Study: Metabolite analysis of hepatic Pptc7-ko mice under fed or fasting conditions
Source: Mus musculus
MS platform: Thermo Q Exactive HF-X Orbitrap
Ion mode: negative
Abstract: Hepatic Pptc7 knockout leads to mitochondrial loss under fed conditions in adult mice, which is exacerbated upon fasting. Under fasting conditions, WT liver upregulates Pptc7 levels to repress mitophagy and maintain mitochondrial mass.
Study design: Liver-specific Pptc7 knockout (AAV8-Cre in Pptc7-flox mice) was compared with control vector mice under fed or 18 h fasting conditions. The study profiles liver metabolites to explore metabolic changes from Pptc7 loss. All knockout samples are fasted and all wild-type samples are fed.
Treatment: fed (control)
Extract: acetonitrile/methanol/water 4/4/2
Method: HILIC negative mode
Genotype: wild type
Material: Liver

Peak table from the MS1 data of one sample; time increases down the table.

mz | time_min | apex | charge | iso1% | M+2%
292.0160 | 10.33 | 9.9e5 | - | - | -
246.9914 | 10.33 | 6.6e5 | - | - | -
217.9794 | 10.33 | 6.1e5 | - | - | -
216.0872 | 10.34 | 5.6e5 | - | - | -
218.0664 | 10.35 | 9.4e5 | - | - | -
194.8738 | 10.36 | 5.2e5 | - | - | -
246.0293 | 10.37 | 1.0e6 | - | - | -
236.0043 | 10.37 | 7.8e5 | - | - | -
142.9976 | 10.37 | 6.9e5 | - | - | -
242.0513 | 10.37 | 5.6e5 | - | - | -
155.0452 | 10.37 | 5.3e5 | - | - | -
159.0654 | 10.37 | 5.1e5 | - | - | -
129.0547 | 10.37 | 5.0e5 | - | - | -
102.0550 | 10.38 | 3.5e6 | 1 | 5 | -
331.0202 | 10.38 | 7.5e5 | - | - | -
477.1249 | 10.38 | 6.1e5 | - | - | -
253.0496 | 10.38 | 5.2e5 | - | - | -
89.0363 | 10.39 | 1.4e6 | - | - | -
199.0694 | 10.39 | 1.1e6 | - | - | -
100.9326 | 10.39 | 4.9e5 | - | - | -
262.0054 | 10.39 | 2.2e6 | - | - | -
167.9308 | 10.39 | 7.2e5 | - | - | -
251.0154 | 10.39 | 6.7e5 | - | - | -
369.0783 | 10.39 | 5.0e5 | - | - | -
404.1043 | 10.40 | 3.0e6 | - | - | -
288.1087 | 10.40 | 2.8e6 | 1 | 12 | -
79.9563 | 10.40 | 2.5e6 | - | - | -
236.9527 | 10.40 | 1.9e6 | 1 | 25 | -
413.0803 | 10.40 | 1.4e6 | 1 | 17 | 11
351.0567 | 10.40 | 1.4e6 | 1 | 13 | -
315.9268 | 10.40 | 1.3e6 | - | - | -
295.9200 | 10.40 | 8.3e5 | - | - | -
346.1253 | 10.40 | 6.9e5 | - | - | -
371.0376 | 10.40 | 6.2e5 | - | - | -
373.8973 | 10.40 | 6.1e5 | - | - | -
426.0125 | 10.40 | 5.9e5 | - | - | -
393.9041 | 10.40 | 5.1e5 | - | - | -
391.9081 | 10.41 | 3.1e6 | - | - | -
88.0920 | 10.41 | 2.2e6 | - | - | -
314.9302 | 10.41 | 2.0e6 | - | - | -
237.9499 | 10.41 | 1.4e6 | - | - | -
88.0551 | 10.41 | 1.2e6 | - | - | -
306.0841 | 10.41 | 8.1e5 | - | - | -
285.7471 | 10.42 | 5.8e5 | - | - | -
140.9076 | 10.42 | 5.0e5 | - | - | -
573.1278 | 10.43 | 1.4e6 | 1 | 16 | -
218.0102 | 10.43 | 1.3e6 | - | - | -
116.0343 | 10.43 | 6.4e5 | - | - | -
102.0267 | 10.43 | 5.8e5 | - | - | -
579.0634 | 10.43 | 5.1e5 | - | - | -
595.1092 | 10.43 | 5.0e5 | - | - | -
347.1029 | 10.44 | 1.8e6 | 1 | 14 | -
267.0720 | 10.44 | 1.2e6 | 1 | 11 | -
136.9902 | 10.44 | 1.1e6 | - | - | -
342.0738 | 10.44 | 6.8e5 | - | - | -
410.5631 | 10.44 | 6.4e5 | - | - | -
154.9648 | 10.47 | 1.1e6 | - | - | -
123.9010 | 10.47 | 8.3e5 | - | - | -
304.0272 | 10.47 | 7.1e5 | - | - | -
212.0647 | 10.48 | 1.2e6 | - | - | -
112.0506 | 10.48 | 1.1e6 | - | - | -
142.0500 | 10.48 | 6.4e5 | - | - | -
295.0966 | 10.49 | 3.1e6 | 1 | 10 | 4
152.9854 | 10.49 | 1.3e6 | - | - | -
207.0140 | 10.50 | 3.0e6 | 1 | 7 | -
96.9751 | 10.50 | 1.3e6 | - | - | -
132.0656 | 10.50 | 5.7e5 | - | - | -
310.9018 | 10.51 | 3.6e6 | - | - | -
292.8913 | 10.51 | 2.9e6 | - | - | -
370.8685 | 10.51 | 2.1e6 | 1 | 28 | 20
210.9310 | 10.51 | 1.9e6 | - | - | -
286.9117 | 10.51 | 1.7e6 | - | - | -
292.9457 | 10.51 | 1.7e6 | - | - | -
233.9238 | 10.51 | 1.5e6 | 1 | 12 | -
336.8984 | 10.51 | 1.4e6 | 1 | 26 | -
234.9211 | 10.51 | 1.0e6 | - | - | -
165.0185 | 10.51 | 9.5e5 | - | - | -
228.9964 | 10.51 | 8.1e5 | - | - | -
363.0978 | 10.51 | 7.5e5 | - | - | -
469.8853 | 10.51 | 7.3e5 | - | - | -
392.9075 | 10.51 | 6.8e5 | - | - | -
311.9013 | 10.51 | 6.7e5 | - | - | -
288.9086 | 10.51 | 6.6e5 | - | - | -
293.8909 | 10.51 | 5.1e5 | - | - | -
130.9563 | 10.51 | 5.0e5 | - | - | -
160.0606 | 10.51 | 5.0e5 | - | - | -
157.0107 | 10.51 | 5.0e5 | - | - | -
152.0013 | 10.51 | 4.8e5 | - | - | -
312.8983 | 10.51 | 4.8e5 | - | - | -
382.0746 | 10.52 | 2.8e6 | 1 | 13 | 8
272.8830 | 10.52 | 2.6e6 | - | - | -
156.9900 | 10.52 | 2.0e6 | - | - | -
263.0705 | 10.52 | 1.6e6 | 1 | 9 | 21
245.0775 | 10.52 | 1.2e6 | - | - | -
378.0974 | 10.52 | 8.8e5 | - | - | -
430.8350 | 10.52 | 6.5e5 | 1 | 35 | -
350.8603 | 10.52 | 5.4e5 | 1 | 34 | 49
273.8828 | 10.52 | 4.8e5 | - | - | -
256.9191 | 10.52 | 4.8e5 | - | - | -
287.9814 | 10.53 | 1.9e6 | 1 | 14 | -
91.0291 | 10.53 | 1.1e6 | - | - | -
216.9440 | 10.54 | 1.5e6 | - | - | -
116.0244 | 10.54 | 1.3e6 | - | - | -
148.9904 | 10.54 | 1.1e6 | - | - | -
119.0225 | 10.54 | 3.2e6 | - | - | -
199.0218 | 10.54 | 1.2e6 | - | - | -
116.9517 | 10.54 | 9.6e5 | - | - | -
273.0339 | 10.54 | 8.9e5 | - | - | -
257.0276 | 10.54 | 6.1e5 | - | - | -
117.0860 | 10.54 | 6.1e5 | - | - | -
248.9730 | 10.54 | 5.7e5 | - | - | -
117.0837 | 10.54 | 5.6e5 | - | - | -
116.7082 | 10.54 | 4.7e5 | - | - | -
249.0547 | 10.55 | 3.9e6 | 1 | 12 | 14
170.0452 | 10.55 | 2.5e6 | - | - | -
275.1135 | 10.55 | 1.4e6 | 1 | 9 | -
146.0449 | 10.55 | 1.3e6 | - | - | -
201.9962 | 10.55 | 9.5e5 | - | - | -
117.1020 | 10.55 | 8.2e5 | - | - | -
335.0746 | 10.55 | 8.2e5 | - | - | -
100.0758 | 10.55 | 8.0e5 | - | - | -
171.0767 | 10.55 | 7.5e5 | - | - | -
302.0991 | 10.55 | 7.4e5 | - | - | -
210.0377 | 10.55 | 6.7e5 | - | - | -
439.9987 | 10.55 | 6.5e5 | 1 | 15 | -
189.0533 | 10.55 | 6.0e5 | - | - | -
382.0997 | 10.55 | 5.6e5 | - | - | -
116.9943 | 10.56 | 1.4e6 | 3 | 30 | -
414.5463 | 10.56 | 7.5e5 | 2 | 34 | -
457.1696 | 10.58 | 1.0e6 | 1 | 21 | -
169.0070 | 10.58 | 9.3e5 | - | - | -
143.0339 | 10.58 | 8.7e5 | - | - | -
518.0996 | 10.58 | 8.0e5 | 2 | 40 | -
291.0767 | 10.59 | 1.3e6 | - | - | -
318.0762 | 10.59 | 1.1e6 | - | - | -
242.0515 | 10.60 | 2.3e6 | - | - | -
103.0390 | 10.60 | 2.1e6 | - | - | -
346.1076 | 10.60 | 1.0e6 | - | - | -
222.0614 | 10.60 | 4.7e5 | - | - | -
130.0500 | 10.61 | 2.0e6 | - | - | -
148.9904 | 10.61 | 1.7e6 | - | - | -
215.0323 | 10.61 | 1.5e6 | - | - | -
260.0773 | 10.61 | 9.8e5 | - | - | -
376.1010 | 10.61 | 6.4e5 | - | - | -
337.0775 | 10.62 | 3.9e6 | 1 | 13 | -
281.9775 | 10.62 | 2.4e6 | - | - | -
305.0446 | 10.62 | 2.0e6 | - | - | -
580.0464 | 10.62 | 1.6e6 | - | - | -
231.0870 | 10.62 | 1.2e6 | - | - | -
310.1019 | 10.62 | 1.2e6 | - | - | -
225.0611 | 10.62 | 9.1e5 | - | - | -
190.0148 | 10.62 | 7.0e5 | - | - | -
270.1096 | 10.62 | 5.8e5 | - | - | -
481.0500 | 10.63 | 4.2e6 | 1 | 18 | -
85.0284 | 10.63 | 3.5e6 | - | - | -
103.0390 | 10.63 | 3.4e6 | - | - | -
195.9052 | 10.63 | 2.8e6 | - | - | -
392.5652 | 10.63 | 2.4e6 | - | - | -
152.9854 | 10.63 | 2.1e6 | - | - | -
191.0191 | 10.63 | 2.1e6 | - | - | -
87.0077 | 10.63 | 1.9e6 | - | - | -
328.9808 | 10.63 | 1.9e6 | - | - | -
254.9814 | 10.63 | 1.7e6 | - | - | -
348.0869 | 10.63 | 1.6e6 | - | - | -
250.0070 | 10.63 | 1.3e6 | - | - | -
272.8830 | 10.63 | 1.2e6 | - | - | -
388.0455 | 10.63 | 1.1e6 | - | - | -
246.9548 | 10.63 | 1.0e6 | - | - | -
378.0974 | 10.63 | 9.7e5 | - | - | -
196.9027 | 10.63 | 8.7e5 | - | - | -
347.0804 | 10.63 | 8.5e5 | - | - | -
68.0131 | 10.63 | 7.1e5 | - | - | -
321.0489 | 10.63 | 6.9e5 | - | - | -
307.1141 | 10.63 | 6.3e5 | - | - | -
88.9870 | 10.63 | 6.2e5 | - | - | -
119.9752 | 10.63 | 6.0e5 | - | - | -
485.1015 | 10.63 | 5.7e5 | - | - | -
204.0509 | 10.63 | 5.4e5 | - | - | -
137.9857 | 10.63 | 4.9e5 | - | - | -
207.9371 | 10.63 | 4.9e5 | - | - | -
314.0644 | 10.63 | 4.7e5 | - | - | -
207.0141 | 10.64 | 3.7e6 | - | - | -
389.5160 | 10.64 | 3.1e6 | 2 | 36 | -
75.0077 | 10.64 | 1.6e6 | - | - | -
166.0172 | 10.64 | 1.0e6 | - | - | -
111.0077 | 10.64 | 9.9e5 | - | - | -
299.0168 | 10.64 | 8.0e5 | - | - | -
247.0822 | 10.64 | 6.9e5 | - | - | -
209.0298 | 10.64 | 6.8e5 | - | - | -
418.0926 | 10.64 | 6.2e5 | - | - | -
152.0014 | 10.64 | 5.4e5 | - | - | -
605.1078 | 10.64 | 5.2e5 | - | - | -
203.0555 | 10.64 | 4.9e5 | - | - | -
406.0012 | 10.65 | 3.7e6 | 1 | 19 | -
628.0565 | 10.65 | 3.4e6 | 1 | 22 | -
684.0515 | 10.65 | 2.9e6 | - | - | -
163.0240 | 10.65 | 2.7e6 | - | - | -
202.9776 | 10.65 | 2.6e6 | - | - | -
177.0397 | 10.65 | 2.0e6 | - | - | -
138.9697 | 10.65 | 1.8e6 | - | - | -
294.1126 | 10.65 | 5.7e5 | - | - | -
78.9579 | 10.65 | 5.2e5 | - | - | -
276.9312 | 10.65 | 5.1e5 | - | - | -
111.0189 | 10.65 | 4.8e5 | - | - | -
350.5279 | 10.66 | 1.1e6 | - | - | -
125.0000 | 10.66 | 1.1e6 | - | - | -
425.5685 | 10.66 | 5.7e5 | - | - | -
136.9903 | 10.67 | 2.5e6 | - | - | -
305.9727 | 10.67 | 1.5e6 | - | - | -
233.9782 | 10.67 | 6.5e5 | - | - | -
935.1385 | 10.67 | 5.5e5 | - | - | -
431.0902 | 10.67 | 5.5e5 | - | - | -
306.3618 | 10.68 | 1.9e6 | - | - | -
344.0320 | 10.68 | 1.4e6 | - | - | -
410.0502 | 10.68 | 9.8e5 | - | - | -
202.0715 | 10.68 | 9.2e5 | - | - | -
262.0936 | 10.68 | 6.6e5 | - | - | -
198.0877 | 10.68 | 6.4e5 | - | - | -
211.0911 | 10.68 | 5.5e5 | - | - | -
160.0243 | 10.68 | 4.9e5 | - | - | -
307.3951 | 10.69 | 3.6e6 | - | - | -
304.7660 | 10.69 | 3.5e6 | - | - | -
305.7957 | 10.69 | 3.1e6 | - | - | -
286.0935 | 10.69 | 8.4e5 | - | - | -
171.0763 | 10.69 | 6.4e5 | - | - | -
199.0719 | 10.69 | 5.7e5 | - | - | -
637.1382 | 10.69 | 5.1e5 | - | - | -
143.0453 | 10.69 | 3.5e6 | - | - | -
156.0292 | 10.69 | 2.3e6 | - | - | -
146.0450 | 10.69 | 1.6e6 | - | - | -
197.0561 | 10.69 | 1.1e6 | - | - | -
306.8263 | 10.69 | 7.6e5 | - | - | -
76.5627 | 10.69 | 5.4e5 | - | - | -
135.0555 | 10.69 | 5.0e5 | - | - | -
155.0817 | 10.69 | 4.7e5 | - | - | -
160.0066 | 10.70 | 3.5e6 | - | - | -
177.0331 | 10.70 | 2.8e6 | - | - | -
307.6715 | 10.70 | 1.6e6 | - | - | -
304.4839 | 10.70 | 1.1e6 | - | - | -
112.0394 | 10.70 | 9.2e5 | - | - | -
262.0860 | 10.70 | 9.0e5 | - | - | -
82.0288 | 10.70 | 6.3e5 | - | - | -
145.5812 | 10.70 | 5.5e5 | - | - | -
210.0878 | 10.71 | 4.2e6 | - | - | -
366.0435 | 10.71 | 2.1e6 | - | - | -
260.0881 | 10.71 | 1.7e6 | - | - | -
444.0809 | 10.71 | 1.4e6 | - | - | -
636.1452 | 10.71 | 1.1e6 | - | - | -
303.3570 | 10.71 | 1.1e6 | - | - | -
303.6181 | 10.71 | 1.1e6 | - | - | -
307.7213 | 10.71 | 1.1e6 | - | - | -
291.1314 | 10.71 | 1.1e6 | - | - | -
304.4955 | 10.71 | 8.6e5 | - | - | -
271.7971 | 10.71 | 8.1e5 | - | - | -
109.0397 | 10.71 | 7.3e5 | - | - | -
125.0346 | 10.71 | 6.6e5 | - | - | -
185.0559 | 10.71 | 6.5e5 | - | - | -
302.1734 | 10.71 | 6.2e5 | - | - | -
651.1091 | 10.71 | 6.2e5 | - | - | -
99.0553 | 10.71 | 6.0e5 | - | - | -
310.0564 | 10.71 | 5.3e5 | - | - | -
146.0581 | 10.72 | 3.4e6 | - | - | -
101.0710 | 10.72 | 2.4e6 | - | - | -
242.0777 | 10.72 | 1.4e6 | - | - | -
153.0661 | 10.72 | 1.3e6 | - | - | -
179.0455 | 10.72 | 1.2e6 | - | - | -
218.0665 | 10.72 | 9.7e5 | - | - | -
308.5653 | 10.72 | 9.1e5 | - | - | -
308.8330 | 10.72 | 8.9e5 | - | - | -
216.0984 | 10.72 | 8.7e5 | - | - | -
307.1795 | 10.72 | 8.3e5 | - | - | -
241.0491 | 10.72 | 7.3e5 | - | - | -
184.1084 | 10.72 | 7.0e5 | - | - | -
145.4902 | 10.72 | 6.2e5 | - | - | -
279.2323 | 10.72 | 6.0e5 | - | - | -
76.4765 | 10.72 | 5.7e5 | - | - | -
76.6446 | 10.72 | 5.5e5 | - | - | -
144.6335 | 10.72 | 4.8e5 | - | - | -
87.0442 | 10.73 | 2.0e6 | - | - | -
299.1002 | 10.73 | 6.4e5 | - | - | -
635.1424 | 10.74 | 3.4e6 | - | - | -
133.1110 | 10.74 | 2.4e6 | - | - | -
308.0979 | 10.74 | 1.9e6 | - | - | -
313.1131 | 10.74 | 7.1e5 | - | - | -
227.0644 | 10.75 | 1.8e6 | - | - | -
412.5334 | 10.75 | 1.2e6 | - | - | -
319.0264 | 10.75 | 9.1e5 | - | - | -
158.9109 | 10.76 | 2.5e6 | - | - | -
160.9105 | 10.76 | 2.2e6 | - | - | -
205.0711 | 10.76 | 7.8e5 | - | - | -
657.1228 | 10.76 | 5.1e5 | - | - | -
72.9920 | 10.77 | 3.1e6 | - | - | -
337.0772 | 10.77 | 1.6e6 | - | - | -
239.0341 | 10.77 | 1.3e6 | - | - | -
444.9234 | 10.77 | 9.9e5 | - | - | -
348.9353 | 10.77 | 9.4e5 | - | - | -
253.0495 | 10.77 | 8.1e5 | - | - | -
174.9696 | 10.77 | 4.9e5 | - | - | -
275.0214 | 10.77 | 4.0e6 | 1 | 8 | -
82.9531 | 10.77 | 2.4e6 | - | - | -
386.9690 | 10.77 | 1.8e6 | 1 | 19 | -
331.9475 | 10.77 | 1.7e6 | - | - | -
274.0252 | 10.77 | 1.1e6 | - | - | -
426.9126 | 10.77 | 9.9e5 | 1 | 25 | -
123.9010 | 10.77 | 7.6e5 | - | - | -
132.5565 | 10.77 | 4.9e5 | - | - | -
232.9389 | 10.78 | 2.2e6 | - | - | -
188.1033 | 10.78 | 1.0e6 | - | - | -
133.4699 | 10.78 | 7.4e5 | 3 | 40 | -
72.9920 | 10.79 | 3.3e6 | - | - | -
96.9751 | 10.79 | 1.6e6 | - | - | -
355.0880 | 10.80 | 3.9e6 | 1 | 14 | -
134.8935 | 10.80 | 2.2e6 | 1 | 9 | 32
373.0385 | 10.80 | 1.7e6 | - | - | -
231.0983 | 10.80 | 1.7e6 | 1 | 17 | -
235.9533 | 10.80 | 1.3e6 | - | - | -
208.9339 | 10.80 | 1.2e6 | - | - | -
146.9649 | 10.80 | 1.2e6 | - | - | -
262.0932 | 10.80 | 1.2e6 | - | - | -
333.0590 | 10.80 | 1.0e6 | - | - | -
265.0565 | 10.80 | 5.1e5 | - | - | -
133.0426 | 10.81 | 3.0e6 | - | - | -
84.9501 | 10.81 | 2.0e6 | - | - | -
235.9913 | 10.81 | 1.3e6 | - | - | -
336.8983 | 10.81 | 1.0e6 | 1 | 21 | -
216.0983 | 10.81 | 9.1e5 | - | - | -
260.0774 | 10.81 | 5.1e5 | - | - | -
317.1351 | 10.82 | 4.0e6 | 1 | 12 | -
161.0559 | 10.82 | 1.6e6 | - | - | -
122.9746 | 10.82 | 7.0e5 | - | - | -
133.3902 | 10.82 | 6.5e5 | 3 | 37 | -
132.6377 | 10.82 | 6.3e5 | - | - | -
207.9551 | 10.83 | 4.2e6 | - | - | -
144.0769 | 10.83 | 3.1e6 | - | - | -
145.9308 | 10.83 | 2.7e6 | - | - | -
314.9651 | 10.83 | 2.1e6 | 1 | 10 | -
146.1574 | 10.83 | 1.5e6 | - | - | -
564.1792 | 10.83 | 8.6e5 | - | - | -
574.0590 | 10.83 | 6.3e5 | - | - | -
365.0909 | 10.83 | 5.4e5 | - | - | -
367.1062 | 10.83 | 5.4e5 | - | - | -
127.9982 | 10.83 | 5.2e5 | - | - | -
313.9689 | 10.83 | 4.8e5 | - | - | -
282.5217 | 10.84 | 2.1e6 | 2 | 25 | -
321.0648 | 10.84 | 1.4e6 | - | - | -
113.0346 | 10.84 | 9.0e5 | - | - | -
330.0141 | 10.84 | 6.4e5 | - | - | -
643.0249 | 10.85 | 2.8e6 | 1 | 24 | -
306.1192 | 10.85 | 1.5e6 | - | - | -
272.8830 | 10.85 | 1.5e6 | - | - | -
603.0041 | 10.85 | 9.1e5 | - | - | -
565.2935 | 10.85 | 6.8e5 | - | - | -
323.0283 | 10.85 | 6.4e5 | - | - | -
234.0617 | 10.85 | 4.8e5 | - | - | -
170.0118 | 10.86 | 3.4e6 | - | - | -
156.0268 | 10.86 | 2.1e6 | - | - | -
422.0873 | 10.86 | 1.9e6 | - | - | -
278.0879 | 10.86 | 1.6e6 | - | - | -
129.0184 | 10.86 | 1.3e6 | - | - | -
721.0023 | 10.86 | 1.3e6 | - | - | -
247.9897 | 10.86 | 9.2e5 | - | - | -
593.0435 | 10.86 | 8.0e5 | - | - | -
323.0802 | 10.86 | 7.0e5 | - | - | -
397.9882 | 10.86 | 6.8e5 | - | - | -
75.0207 | 10.86 | 5.8e5 | - | - | -
370.8687 | 10.86 | 5.7e5 | - | - | -
164.0708 | 10.86 | 4.9e5 | - | - | -
111.0189 | 10.86 | 4.7e5 | - | - | -
114.0187 | 10.87 | 9.6e5 | - | - | -
148.0605 | 10.87 | 7.2e5 | - | - | -
320.0108 | 10.87 | 6.5e5 | - | - | -
245.1139 | 10.87 | 5.6e5 | - | - | -
99.0077 | 10.87 | 4.9e5 | - | - | -
221.0662 | 10.87 | 2.1e6 | - | - | -
173.0672 | 10.87 | 2.0e6 | - | - | -
147.0419 | 10.87 | 1.8e6 | - | - | -
279.0719 | 10.87 | 1.0e6 | - | - | -
146.4779 | 10.87 | 6.3e5 | - | - | -
145.6129 | 10.87 | 6.3e5 | - | - | -
168.0269 | 10.88 | 2.8e6 | - | - | -
613.1400 | 10.88 | 2.4e6 | 1 | 19 | -
315.0808 | 10.88 | 1.9e6 | - | - | -
177.0396 | 10.88 | 1.5e6 | - | - | -
485.1016 | 10.88 | 1.4e6 | 1 | 18 | -
228.0485 | 10.88 | 1.4e6 | - | - | -
245.9708 | 10.88 | 1.2e6 | - | - | -
242.0469 | 10.88 | 1.1e6 | - | - | -
183.9700 | 10.88 | 8.0e5 | - | - | -
254.9909 | 10.89 | 2.5e6 | - | - | -
406.0923 | 10.89 | 1.7e6 | - | - | -
809.1562 | 10.89 | 9.4e5 | - | - | -
624.5657 | 10.89 | 6.5e5 | 2 | 66 | -
563.1232 | 10.89 | 6.3e5 | - | - | -
836.0670 | 10.89 | 6.1e5 | - | - | -
170.0563 | 10.89 | 4.7e5 | - | - | -
369.0673 | 10.90 | 9.4e5 | - | - | -
408.0109 | 10.90 | 7.1e5 | - | - | -
265.0926 | 10.90 | 6.6e5 | - | - | -
270.0651 | 10.90 | 4.7e5 | - | - | -
229.5343 | 10.91 | 2.8e6 | - | - | -
